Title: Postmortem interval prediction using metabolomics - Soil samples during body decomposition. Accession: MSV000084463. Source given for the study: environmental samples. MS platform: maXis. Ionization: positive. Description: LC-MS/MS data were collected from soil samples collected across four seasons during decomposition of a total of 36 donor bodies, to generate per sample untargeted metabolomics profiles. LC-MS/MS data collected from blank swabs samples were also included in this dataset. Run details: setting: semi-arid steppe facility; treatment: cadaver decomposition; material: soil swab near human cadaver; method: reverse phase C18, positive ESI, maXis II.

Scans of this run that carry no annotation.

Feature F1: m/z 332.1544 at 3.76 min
89.0634	79
104.0322	41
105.0366	105
149.0203	95
149.0605	999
150.0662	129
154.0222	51
183.1344	51
188.9278	41
189.0699	66
196.9783	48
207.1408	47
210.1306	56
222.1148	46
233.1524	44
238.0733	51
239.1846	43
244.0780	37
259.0486	33
259.1661	35
261.1203	45
262.1642	49
270.1751	40
271.1925	41
273.0825	63
277.1666	57
295.1916	60
297.1464	41
297.1809	39
298.2118	69
307.1086	58
315.1172	50
315.1583	40
315.2336	56
330.2633	40
332.1581	48

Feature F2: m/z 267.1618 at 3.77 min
97.0663	350
99.0425	949
189.1285	999
191.0688	712
196.9861	612
207.1736	662
208.8798	649
209.1127	762
221.1006	675
231.1390	724
245.0669	550
248.1162	824
249.1351	775
250.1474	525
251.1807	687
253.0265	537
265.1519	437

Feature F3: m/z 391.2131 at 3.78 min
109.1012	99
149.0183	90
161.0603	80
177.0962	97
185.1366	113
206.0538	71
209.1201	95
212.1348	82
213.1418	80
217.0764	78
223.1360	99
227.1653	88
251.1273	130
257.0426	90
261.1027	94
265.1308	128
272.1604	118
285.9510	83
293.1734	61
305.1685	57
331.1256	71
333.1425	73
333.1768	120
335.1675	80
355.1981	151
357.1856	69
373.1892	73
373.2167	95
375.2240	69
376.1713	59
388.9471	75
389.1290	66
389.1620	220
389.2048	314
389.2433	88
391.2128	999

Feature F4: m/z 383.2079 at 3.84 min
99.0401	425
109.0607	132
124.0438	221
137.1001	221
155.0793	261
159.1207	229
161.0877	197
167.9744	165
179.0515	193
181.0821	197
195.1107	128
207.1468	193
209.1545	177
211.1290	180
223.0973	209
223.1232	128
255.2145	269
259.0776	152
267.1279	177
267.1737	185
287.1678	177
301.0533	273
305.1682	148
319.0704	209
321.2133	233
331.2224	205
342.1634	269
345.1385	177
347.2356	160
359.1446	189
360.2398	140
363.2223	148
365.2364	144
367.1490	241
381.1249	381
381.1866	999

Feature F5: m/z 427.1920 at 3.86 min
98.1075	338
107.0900	169
132.1046	263
158.1053	272
178.0988	206
198.1270	263
207.0875	234
208.0951	202
209.0627	206
209.0865	399
211.1396	267
215.0245	267
225.0793	221
225.1127	183
227.0964	188
229.0698	249
234.0604	183
262.0999	277
271.1494	206
275.1922	174
286.1703	296
297.1017	371
313.1681	188
349.1241	234
365.1335	361
375.1788	249
389.1797	244
391.2453	530
394.2097	300
410.2944	291
411.1844	239
411.8276	221
417.1255	188
419.1292	192
425.2206	999
425.2888	305

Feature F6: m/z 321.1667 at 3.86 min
136.0634	246
159.0718	545
165.0851	766
169.1142	506
187.1112	636
217.1302	675
232.1447	610
239.1750	700
261.0894	272
285.1923	649
297.0179	766
303.2134	545
304.1268	376
305.1676	766
319.1104	856
319.1540	610
319.1867	999

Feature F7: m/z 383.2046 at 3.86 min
99.0462	265
139.0337	174
146.1107	146
147.0920	225
149.0556	183
149.0931	165
151.1125	152
160.1230	140
174.0714	186
180.1561	155
181.0688	152
197.0766	305
198.1454	161
208.0650	231
213.0929	165
217.0714	152
225.0624	216
227.1358	262
230.1313	210
277.1332	171
279.1206	344
279.1629	140
323.1879	161
327.1890	204
329.1952	268
331.2188	177
332.1210	158
337.2030	149
348.1851	253
349.1962	149
365.2103	289
367.2069	158
368.2103	210
381.1557	271
381.1955	505
383.2083	999

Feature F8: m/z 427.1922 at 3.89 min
111.0856	87
137.0540	109
141.0975	87
159.1239	118
183.1012	146
189.0124	76
217.1461	71
226.1454	110
233.1283	91
237.1349	95
240.1312	193
251.0459	69
251.1890	107
258.0878	107
258.1254	77
270.0976	89
271.0532	102
275.1336	72
283.0959	79
291.1179	79
325.9883	81
331.2386	79
333.0649	92
345.2050	79
351.2109	138
359.2571	84
369.2672	72
371.1969	112
407.1761	82
408.1946	82
410.1332	71
411.2188	123
416.0611	76
424.1860	79
425.2227	719
427.1919	999

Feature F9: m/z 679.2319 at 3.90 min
337.0411	38
337.1014	443
338.1079	104
339.1178	27
363.1769	27
365.1346	999
365.1938	49
366.0690	27
366.1365	206
367.1338	25
367.1624	36
367.1955	20

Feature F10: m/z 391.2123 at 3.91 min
111.0684	69
121.0928	62
129.0909	104
139.1171	71
149.0259	83
151.0655	56
175.0998	64
186.1036	65
189.0702	74
217.1628	70
224.1329	58
225.1327	56
227.0280	67
227.1116	88
231.1211	252
233.0845	192
245.1428	149
251.0749	65
277.1175	62
293.2117	104
305.1437	112
343.0778	71
348.1285	53
355.1938	201
356.2062	75
371.0892	74
371.2381	87
372.7239	52
373.2143	454
374.1934	78
374.3119	52
375.2539	125
377.3482	90
379.1181	66
389.1872	318
391.2114	999

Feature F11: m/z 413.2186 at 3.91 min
104.9232	81
109.1040	83
113.0595	65
118.0686	70
133.0676	76
149.0997	65
167.1035	101
181.1100	112
210.1061	87
211.0939	120
219.1199	80
227.1240	90
233.0823	84
241.1552	101
242.1290	114
245.1459	84
259.0717	89
286.1995	104
291.0538	69
303.1936	75
326.2720	75
341.1408	70
351.1068	70
351.1353	123
355.1493	90
357.1277	78
376.1928	103
393.1123	67
395.1612	65
395.2374	125
397.2049	81
397.2470	73
411.0870	70
411.1256	80
411.1685	215
413.2141	999

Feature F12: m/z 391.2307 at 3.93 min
95.0498	104
99.0860	104
111.0786	198
125.0954	180
139.0693	108
141.0961	88
142.0874	101
157.0884	125
160.9971	94
171.1038	101
175.0946	90
177.0194	92
189.0795	113
189.1062	222
203.1308	153
204.1396	106
213.0934	128
227.1354	201
231.1236	226
245.0758	121
245.1424	302
287.1842	88
295.1602	111
317.2239	99
319.1582	128
343.1174	111
355.2148	222
356.2133	142
373.1236	139
373.2207	999
374.1757	101
374.1935	144
374.2241	158
375.2169	125
389.1623	347
389.1951	460

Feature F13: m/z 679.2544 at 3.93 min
335.1745	29
337.0145	35
337.1008	383
338.0607	21
338.1026	83
339.1109	29
363.1902	21
365.1373	999
366.1397	157
367.1833	31

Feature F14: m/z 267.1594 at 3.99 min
99.0473	891
100.9049	217
125.0490	999
160.9786	698
192.1761	229
195.1174	277
195.1461	650
214.9751	469
225.0693	746
227.0628	674
229.0854	361
233.1639	241
249.1524	878
250.1283	927
251.1956	602

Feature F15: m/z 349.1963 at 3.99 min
97.0977	450
109.1026	260
111.1196	591
151.1033	387
154.0572	296
159.1035	274
165.0759	302
167.0766	296
171.1152	394
175.0996	310
177.0979	401
185.1159	661
193.0349	387
209.1200	260
221.1249	324
227.0566	408
231.0536	352
241.1828	232
245.1309	281
247.0988	556
267.0866	380
267.1186	387
273.1128	380
275.1462	267
286.1493	310
292.0910	345
295.2335	872
297.0198	267
297.1786	443
311.2164	359
312.2364	281
315.1805	289
322.0522	289
323.1340	239
332.2242	289
347.1490	999

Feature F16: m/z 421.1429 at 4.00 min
135.0833	188
147.0398	185
179.0506	174
180.9827	198
183.1071	164
188.9887	191
189.1010	157
193.0457	205
203.0166	150
229.1477	268
230.1454	164
237.0553	167
247.0877	219
249.0338	181
257.0039	237
257.0528	160
262.1171	139
267.0327	153
278.1374	230
285.0564	181
314.1005	153
329.2221	171
335.1872	178
343.2007	171
355.2197	216
362.1416	223
363.1787	178
381.1547	171
383.1839	202
385.1984	171
387.2093	174
389.2175	146
391.1819	160
402.2493	188
419.1357	237
419.2345	999

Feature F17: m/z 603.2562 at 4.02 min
261.0533	31
261.1081	366
262.1190	93
337.1013	23
365.1334	999
365.1974	33
366.1356	205
367.0996	40
367.1449	62

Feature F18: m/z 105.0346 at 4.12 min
104.9901	28
105.0046	118
105.0332	999
105.0637	180

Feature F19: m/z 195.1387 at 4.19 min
93.0686	999
133.0986	347
135.1222	156
136.1255	599
149.1043	591
154.0821	495
159.1173	287
167.1465	530

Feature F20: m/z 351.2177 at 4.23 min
106.0429	326
139.0315	275
140.0695	333
159.1113	427
165.0942	188
181.0869	304
194.0702	441
214.1282	347
215.0724	347
220.1288	470
227.0682	210
229.0411	470
234.1853	304
235.1260	384
243.1751	253
253.1092	333
265.1650	384
267.1672	290
285.0613	232
291.1945	420
296.0969	362
297.2370	673
305.0993	224
307.1232	318
311.0993	166
314.2048	268
315.1628	398
332.1895	340
349.1141	253
349.1731	999
349.2072	753

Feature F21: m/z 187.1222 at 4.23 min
98.9756	353
108.9608	372
127.0372	451
151.1438	343
163.1172	588
169.1248	999

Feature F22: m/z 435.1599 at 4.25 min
133.0878	80
150.0694	107
153.0930	69
165.0856	63
169.1110	70
171.0935	79
175.1180	105
189.1141	139
195.1783	61
227.0942	87
227.1243	193
228.1298	94
233.0810	64
234.0850	85
235.0993	154
235.1428	176
245.1357	280
246.1491	109
247.1431	73
257.1138	61
278.1136	73
293.1314	75
333.1770	64
363.2079	66
373.1657	91
377.1466	165
377.1689	134
397.2180	148
398.1838	90
415.1634	64
415.2267	184
416.2138	84
432.9695	62
433.2241	324
433.2577	304
435.1652	999

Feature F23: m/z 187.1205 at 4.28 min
109.1002	187
169.1108	274
181.9469	178
187.1171	999

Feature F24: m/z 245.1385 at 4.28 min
95.0847	128
124.0885	360
130.9933	220
138.1122	196
153.0937	184
174.1291	232
189.1177	428
203.0210	196
245.1381	999

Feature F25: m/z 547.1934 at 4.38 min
143.1124	32
179.1081	42
181.9899	30
183.0654	34
186.0235	27
195.1107	32
229.0810	33
232.8836	28
233.0772	152
265.1459	43
309.1366	37
321.1673	35
331.1573	51
335.1718	66
335.2440	37
337.0375	28
337.1086	999
338.0403	42
338.1121	248
338.9471	26
345.1500	26
349.2454	31
373.1953	35
375.2297	26
384.2285	30
403.2343	27
409.1945	36
419.2335	36
431.2105	30
447.1784	33
485.2028	31
509.3770	27
531.2727	27
545.1606	32
545.2272	36
545.3256	96

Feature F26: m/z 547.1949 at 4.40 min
93.0662	49
133.9655	71
149.0967	45
163.0782	84
171.1226	42
179.0757	46
191.0976	53
206.0897	43
228.0871	39
232.9651	59
233.0504	115
233.0762	222
235.0936	42
250.1631	54
275.1674	51
279.1568	53
285.0683	39
285.1401	65
285.1776	49
293.1400	39
295.1905	49
309.1746	40
311.2176	39
327.0933	43
335.1892	83
337.1065	999
337.1994	40
338.1054	232
339.1018	41
347.1824	43
401.2407	54
418.1611	46
495.1782	40
528.1964	49
545.2336	47
545.3335	125

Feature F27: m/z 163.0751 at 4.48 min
105.0082	79
105.0336	317
106.0295	111
163.0719	999

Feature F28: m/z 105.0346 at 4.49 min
91.4705	87
105.0326	999

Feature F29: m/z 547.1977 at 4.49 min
97.0513	24
147.0943	25
191.1040	23
213.1078	82
225.1076	28
227.1316	28
233.0800	125
241.0674	29
249.0674	23
261.0916	36
263.0572	25
264.1450	32
279.0736	24
281.1763	23
315.0777	32
317.1114	34
332.0969	24
332.9910	23
336.1916	30
336.9473	22
337.1023	999
338.1053	171
339.0621	48
339.1218	43
365.1335	25
375.1872	24
377.1906	28
385.2665	24
391.1782	26
416.1112	28
449.2243	22
485.2293	35
529.2324	25
545.2785	33
545.3544	47
547.2026	36

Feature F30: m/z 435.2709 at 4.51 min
107.0767	206
112.0466	311
118.0884	265
125.0930	222
137.0994	235
155.1035	361
169.1093	222
185.0869	214
195.1038	222
207.0782	218
209.0005	202
221.0954	210
223.1263	222
225.1278	248
227.1384	281
228.1254	176
229.0242	256
231.2061	256
235.0932	185
245.1450	218
249.1612	231
249.1905	193
269.0450	197
277.1265	332
293.1770	252
398.2626	218
399.2026	306
415.2066	197
416.2275	281
417.2220	197
417.2494	319
419.2108	290
433.1203	231
433.1943	529
433.2209	844
433.2661	999
